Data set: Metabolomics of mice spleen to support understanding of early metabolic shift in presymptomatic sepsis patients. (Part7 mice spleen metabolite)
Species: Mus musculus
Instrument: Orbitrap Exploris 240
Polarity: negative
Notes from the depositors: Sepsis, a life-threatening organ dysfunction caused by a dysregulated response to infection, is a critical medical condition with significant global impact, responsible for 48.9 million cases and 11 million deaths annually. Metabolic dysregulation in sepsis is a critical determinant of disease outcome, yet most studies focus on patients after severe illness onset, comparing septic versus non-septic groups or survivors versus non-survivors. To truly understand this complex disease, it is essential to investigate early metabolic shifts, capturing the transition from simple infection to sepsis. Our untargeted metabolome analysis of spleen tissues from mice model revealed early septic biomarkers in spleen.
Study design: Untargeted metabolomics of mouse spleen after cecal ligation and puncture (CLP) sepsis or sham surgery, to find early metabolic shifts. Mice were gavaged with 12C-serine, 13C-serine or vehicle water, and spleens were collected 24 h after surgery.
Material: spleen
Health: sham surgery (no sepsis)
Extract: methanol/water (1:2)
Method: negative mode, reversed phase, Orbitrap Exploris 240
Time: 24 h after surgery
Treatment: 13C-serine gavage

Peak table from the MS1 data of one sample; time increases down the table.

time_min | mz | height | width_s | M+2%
5.85 | 290.013 | 1.6e5 | 3 | -
5.85 | 490.150 | 1.5e5 | 3 | -
5.85 | 284.047 | 1.5e5 | 2 | -
5.85 | 227.121 | 1.3e5 | 3 | -
5.85 | 315.117 | 1.3e5 | 3 | -
5.85 | 342.167 | 1.0e5 | 3 | -
5.85 | 237.101 | 8.6e4 | 3 | -
5.85 | 570.161 | 8.6e4 | 2 | -
5.85 | 443.215 | 8.4e4 | 3 | -
5.85 | 203.074 | 7.4e4 | 3 | -
5.85 | 329.983 | 7.2e4 | 3 | -
5.85 | 292.010 | 6.9e4 | 4 | -
5.85 | 337.099 | 6.8e4 | 3 | -
5.85 | 286.102 | 6.4e4 | 3 | -
5.85 | 215.104 | 5.6e4 | 3 | -
5.85 | 520.299 | 5.6e4 | 3 | -
5.87 | 291.021 | 5.0e5 | 3 | 33
5.87 | 233.097 | 4.2e5 | 3 | -
5.87 | 300.042 | 3.6e5 | 3 | -
5.87 | 102.949 | 3.2e5 | 13 | -
5.87 | 326.998 | 2.9e5 | 3 | 64
5.87 | 269.112 | 2.5e5 | 3 | -
5.87 | 446.980 | 2.3e5 | 3 | -
5.87 | 344.051 | 1.6e5 | 3 | -
5.87 | 369.036 | 9.9e4 | 3 | -
5.87 | 458.980 | 8.1e4 | 3 | -
5.87 | 399.273 | 8.0e4 | 3 | -
5.87 | 435.229 | 7.0e4 | 3 | -
5.87 | 348.995 | 6.7e4 | 3 | -
5.87 | 414.034 | 6.3e4 | 4 | -
5.87 | 305.045 | 6.2e4 | 3 | -
5.87 | 514.967 | 5.6e4 | 3 | -
5.88 | 532.184 | 2.1e5 | 2 | -
5.88 | 524.152 | 2.0e5 | 3 | -
5.88 | 176.039 | 1.4e5 | 3 | -
5.88 | 452.192 | 1.1e5 | 2 | -
5.88 | 232.132 | 5.8e4 | 3 | -
5.88 | 530.207 | 5.6e4 | 5 | -
5.89 | 516.189 | 2.9e5 | 3 | -
5.89 | 559.347 | 2.7e5 | 3 | -
5.89 | 356.000 | 2.4e5 | 3 | -
5.89 | 552.166 | 2.3e5 | 3 | -
5.89 | 403.220 | 2.0e5 | 3 | -
5.89 | 322.020 | 2.0e5 | 3 | -
5.89 | 331.060 | 2.0e5 | 3 | -
5.89 | 321.031 | 1.6e5 | 3 | -
5.89 | 357.997 | 1.6e5 | 3 | -
5.89 | 357.007 | 1.1e5 | 3 | -
5.89 | 299.123 | 1.1e5 | 3 | -
5.89 | 399.047 | 6.8e4 | 3 | -
5.89 | 359.004 | 6.1e4 | 3 | -
5.89 | 413.241 | 5.6e4 | 3 | -
5.90 | 420.210 | 3.9e5 | 3 | -
5.90 | 357.214 | 2.4e5 | 3 | -
5.90 | 331.178 | 1.4e5 | 3 | -
5.90 | 391.199 | 1.2e5 | 3 | -
5.90 | 338.149 | 1.1e5 | 3 | -
5.90 | 298.177 | 7.4e4 | 4 | -
5.90 | 366.029 | 5.7e4 | 3 | -
5.91 | 279.084 | 4.6e5 | 3 | 8
5.91 | 430.181 | 3.2e5 | 3 | -
5.91 | 336.859 | 2.7e5 | 17 | -
5.91 | 352.164 | 2.4e5 | 3 | -
5.91 | 170.871 | 1.7e5 | 8 | -
5.91 | 424.007 | 1.3e5 | 3 | -
5.91 | 379.184 | 7.6e4 | 3 | -
5.91 | 163.929 | 7.2e4 | 6 | -
5.91 | 189.858 | 6.6e4 | 10 | -
5.91 | 416.165 | 6.6e4 | 3 | -
5.91 | 123.902 | 6.0e4 | 5 | -
5.92 | 162.839 | 3.4e5 | 9 | -
5.92 | 160.842 | 3.4e5 | 9 | -
5.92 | 126.881 | 2.3e5 | 9 | -
5.92 | 239.903 | 1.7e5 | 16 | -
5.92 | 211.918 | 1.5e5 | 5 | -
5.92 | 172.868 | 1.3e5 | 8 | -
5.92 | 183.848 | 1.3e5 | 5 | -
5.92 | 164.836 | 1.2e5 | 9 | -
5.92 | 417.272 | 1.1e5 | 3 | -
5.92 | 326.830 | 1.1e5 | 9 | -
5.92 | 157.872 | 1.0e5 | 7 | -
5.92 | 256.955 | 9.6e4 | 10 | -
5.92 | 187.861 | 9.1e4 | 9 | -
5.92 | 258.916 | 8.5e4 | 7 | -
5.92 | 182.897 | 8.4e4 | 9 | -
5.92 | 197.902 | 7.7e4 | 6 | -
5.92 | 248.887 | 6.9e4 | 7 | -
5.92 | 231.871 | 6.6e4 | 6 | -
5.92 | 407.243 | 6.4e4 | 3 | -
5.92 | 153.900 | 5.9e4 | 11 | -
5.93 | 343.130 | 4.2e5 | 3 | -
5.93 | 215.869 | 2.8e5 | 5 | -
5.93 | 217.866 | 2.0e5 | 5 | -
5.93 | 137.899 | 1.9e5 | 5 | -
5.93 | 229.874 | 1.6e5 | 6 | -
5.93 | 127.870 | 1.4e5 | 5 | -
5.93 | 307.856 | 9.6e4 | 12 | -
5.93 | 185.845 | 8.2e4 | 8 | -
5.93 | 457.123 | 8.2e4 | 2 | -
5.93 | 167.928 | 7.8e4 | 6 | -
